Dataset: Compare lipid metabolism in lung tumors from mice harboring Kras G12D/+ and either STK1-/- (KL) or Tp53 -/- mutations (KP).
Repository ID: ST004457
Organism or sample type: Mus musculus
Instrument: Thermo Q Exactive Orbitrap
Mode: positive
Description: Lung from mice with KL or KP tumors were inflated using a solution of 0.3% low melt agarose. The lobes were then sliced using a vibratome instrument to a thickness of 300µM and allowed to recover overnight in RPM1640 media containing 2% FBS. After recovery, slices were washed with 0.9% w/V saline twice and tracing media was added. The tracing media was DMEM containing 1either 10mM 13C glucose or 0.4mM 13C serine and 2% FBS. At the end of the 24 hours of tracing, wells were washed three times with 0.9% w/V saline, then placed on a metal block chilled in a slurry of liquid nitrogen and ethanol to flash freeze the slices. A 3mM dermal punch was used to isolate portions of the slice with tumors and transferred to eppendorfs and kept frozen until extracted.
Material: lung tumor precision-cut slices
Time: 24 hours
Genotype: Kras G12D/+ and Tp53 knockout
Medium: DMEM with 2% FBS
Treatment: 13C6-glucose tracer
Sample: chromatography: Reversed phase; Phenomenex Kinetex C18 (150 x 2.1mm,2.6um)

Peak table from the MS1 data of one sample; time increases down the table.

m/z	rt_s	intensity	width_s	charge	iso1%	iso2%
906.791	709	2.3e6	8	1	77	-
831.560	709	1.7e6	4	1	42	-
827.616	709	1.5e6	4	1	51	-
928.833	709	9.3e5	7	-	-	-
704.522	709	6.6e5	5	-	-	-
738.660	709	6.1e5	4	-	-	-
697.531	709	5.9e5	5	-	-	-
814.595	709	5.1e6	4	-	-	-
1615.142	709	5.1e6	3	1	75	55
1612.131	709	4.9e6	3	1	137	61
828.550	709	4.4e6	4	1	51	-
1496.066	709	2.2e6	3	1	68	-
1455.108	709	2.0e6	3	1	84	58
724.528	709	1.5e6	2	-	-	-
506.493	709	1.3e6	3	-	-	-
556.530	709	9.1e5	5	-	-	-
524.503	709	7.4e5	3	-	-	-
1452.100	710	2.8e6	4	1	125	-
1473.068	710	7.0e5	8	-	-	-
1529.116	710	2.3e6	6	1	65	-
728.580	710	1.7e6	6	-	-	-
773.552	710	1.7e6	5	1	62	-
1603.181	710	1.4e6	3	-	-	-
779.573	710	1.4e6	5	1	61	-
704.558	710	1.4e6	10	-	-	-
737.610	710	1.3e6	6	-	-	-
814.574	710	1.2e6	3	-	-	-
1488.098	710	1.2e6	4	-	-	-
771.545	710	1.1e6	5	-	-	-
772.547	710	9.0e5	6	-	-	-
748.584	710	8.0e5	2	-	-	-
1501.150	710	6.7e5	3	-	-	-
1549.090	711	3.1e6	4	1	127	-
731.590	711	2.5e6	5	-	-	-
730.587	711	2.3e6	4	-	-	-
775.559	711	2.0e6	4	1	72	105
727.576	711	1.5e6	12	-	-	-
1552.104	711	1.4e6	3	1	79	-
1499.144	711	7.8e5	3	-	-	-
1598.167	711	7.8e5	3	-	-	-
1505.125	711	5.2e6	4	1	94	-
804.551	711	5.0e6	8	1	48	-
1503.110	711	4.0e6	7	-	-	-
1546.085	711	2.5e6	3	1	66	-
1508.135	711	2.0e6	3	1	55	-
734.599	711	1.7e6	3	-	-	-
1511.148	711	6.6e5	6	-	-	-
1478.109	712	4.6e6	6	1	113	59
801.632	712	1.8e6	6	-	-	-
796.524	712	8.6e5	3	-	-	-
1481.125	712	4.9e6	5	1	102	49
1533.189	712	2.4e6	6	1	107	59
1534.127	712	9.6e5	4	-	-	-
1573.164	713	3.0e6	5	1	63	68
694.555	713	2.6e6	4	1	53	108
1472.106	713	2.4e6	4	-	-	-
702.582	713	1.6e6	5	-	-	-
1522.085	713	4.7e6	5	1	105	67
1448.106	713	4.0e6	5	1	86	-
698.569	713	3.4e6	5	1	35	60
1580.185	713	2.2e6	5	1	60	52
623.503	713	9.2e5	8	-	-	-
749.553	714	2.7e6	6	-	-	-
747.547	714	1.9e6	6	1	73	-
1459.145	714	8.8e5	3	-	-	-
816.590	714	8.4e5	2	-	-	-
1561.203	714	7.5e5	3	-	-	-
599.476	714	6.3e5	4	-	-	-
1477.093	714	5.2e6	4	-	-	-
753.566	714	3.6e6	7	-	-	-
1504.110	714	3.6e6	7	-	-	-
755.575	714	2.5e6	7	-	-	-
750.556	714	2.5e6	5	-	-	-
1481.040	714	2.4e6	4	1	53	84
725.552	714	1.8e6	6	-	-	-
602.513	714	1.1e6	7	-	-	-
1425.107	714	6.5e5	6	-	-	-
772.527	715	3.4e6	9	1	58	-
751.560	715	3.3e6	5	1	74	-
1459.047	715	2.7e6	4	1	60	36
727.559	715	2.5e6	6	-	-	-
607.566	715	2.3e6	5	1	40	-
722.542	715	1.1e6	6	-	-	-
1432.037	715	1.1e6	4	1	123	-
1513.141	715	1.0e6	6	-	-	-
1486.057	715	7.4e5	2	-	-	-
795.574	715	5.9e5	5	-	-	-
1474.081	715	4.2e6	6	1	80	55
1456.037	715	3.1e6	5	1	99	51
599.503	715	2.8e6	8	1	46	-
731.573	715	2.2e6	5	-	-	-
728.561	715	1.9e6	7	-	-	-
724.549	715	1.3e6	4	-	-	-
1511.128	715	1.2e6	3	-	-	-
701.577	715	8.2e5	11	-	-	-
1456.141	715	6.6e5	3	-	-	-
710.512	716	3.9e6	5	1	54	-
575.503	716	2.8e6	6	1	38	-
729.566	716	2.2e6	6	-	-	-
1480.036	716	2.2e6	4	-	-	-
1479.099	716	1.6e6	2	-	-	-
757.580	716	1.5e6	6	-	-	-
704.599	716	1.1e6	5	-	-	-
707.609	716	8.6e5	4	-	-	-
1449.070	716	6.0e5	9	-	-	-
729.616	716	6.0e5	5	-	-	-
842.626	716	1.6e6	7	1	44	-
726.556	716	1.3e6	7	-	-	-
742.573	716	1.2e6	9	-	-	-
754.573	717	2.4e6	10	-	-	-
700.587	717	1.6e6	5	-	-	-
701.591	717	1.3e6	3	-	-	-
723.546	717	1.2e6	5	-	-	-
703.596	717	1.2e6	4	-	-	-
763.507	717	1.1e6	5	-	-	-
648.496	717	2.3e6	5	1	46	-
698.580	717	2.1e6	3	1	38	-
730.571	717	2.0e6	8	-	-	-
702.593	717	1.6e6	4	-	-	-
756.577	717	1.1e6	6	-	-	-
1548.095	717	1.0e6	12	-	-	-
860.806	717	9.3e5	8	-	-	-
882.601	717	8.5e5	5	-	-	-
867.595	717	8.4e5	4	-	-	-
578.514	717	7.3e5	6	-	-	-
1618.164	717	7.3e5	3	1	98	103
996.793	717	6.6e5	6	-	-	-
1510.164	718	1.3e6	5	1	78	-
739.509	718	9.0e5	7	-	-	-
551.503	718	7.9e5	14	-	-	-
724.681	718	1.6e6	8	1	61	-
821.629	718	1.5e6	5	1	58	68
949.725	718	1.3e6	7	-	-	-
820.626	718	1.2e6	3	-	-	-
1513.176	718	1.0e6	3	-	-	-
1187.749	718	9.5e5	4	1	49	-
1510.068	718	8.1e5	5	-	-	-
818.619	718	8.1e5	4	-	-	-
833.638	718	7.7e5	3	-	-	-
712.559	718	7.3e5	7	-	-	-
1557.155	718	7.2e5	4	-	-	-
895.758	718	6.2e5	7	-	-	-
1507.138	719	2.0e6	8	1	81	-
1507.056	719	1.2e6	4	-	-	-
756.603	719	1.2e6	5	-	-	-
689.644	719	1.2e6	12	-	-	-
697.575	719	1.0e6	5	-	-	-
1506.051	719	7.3e5	5	-	-	-
712.527	719	7.2e5	8	-	-	-
607.391	719	6.9e5	5	-	-	-
866.590	719	6.3e5	6	-	-	-
781.621	719	6.3e5	7	-	-	-
603.535	719	6.1e5	13	-	-	-
1596.173	720	2.6e6	4	1	45	41
1266.849	720	2.0e6	5	1	45	-
1533.156	720	1.6e6	5	1	101	63
757.606	720	1.2e6	6	-	-	-
819.622	720	1.1e6	4	-	-	-
928.833	720	1.1e6	7	-	-	-
860.607	720	6.6e5	5	-	-	-
868.820	720	6.2e5	5	-	-	-
901.805	720	6.6e6	8	1	40	110
512.197	720	6.5e6	6	1	22	-
522.597	720	2.5e6	7	1	44	-
815.992	720	2.2e6	5	2	108	-
830.567	720	2.1e6	6	1	49	-
861.611	720	2.0e6	6	1	64	40
902.029	720	1.9e6	5	2	96	-
1529.124	720	1.4e6	5	-	-	-
873.763	720	1.3e6	8	-	-	-
910.822	720	1.3e6	7	-	-	-
625.519	720	1.2e6	5	1	63	-
754.595	720	1.0e6	6	-	-	-
778.574	720	1.0e6	6	-	-	-
1630.978	720	1.0e6	5	1	96	-
697.591	720	9.1e5	6	-	-	-
816.609	720	8.4e5	5	-	-	-
825.641	720	8.1e5	5	-	-	-
1577.126	720	7.2e5	3	-	-	-
1562.188	720	7.1e5	4	-	-	-
975.752	720	6.7e5	5	-	-	-
889.021	721	4.8e6	4	2	122	-
824.769	721	1.8e6	9	1	67	-
1551.113	721	1.6e6	5	1	74	97
750.543	721	1.2e6	4	-	-	-
788.520	721	1.1e6	6	1	60	-
950.729	721	9.1e5	7	-	-	-
837.547	721	8.1e5	8	-	-	-
812.696	721	7.9e5	5	-	-	-
880.016	721	6.5e5	4	-	-	-
1265.845	721	2.7e6	5	-	-	-
994.785	721	2.5e6	10	-	-	-
820.738	721	2.4e6	8	-	-	-
1777.036	721	1.9e6	5	1	100	58
1291.861	721	1.5e6	4	-	-	-
953.827	721	1.1e6	9	-	-	-
1532.146	721	9.8e5	7	-	-	-
1509.065	721	9.6e5	5	-	-	-
950.817	721	8.6e5	10	1	71	-
929.837	721	8.3e5	6	-	-	-
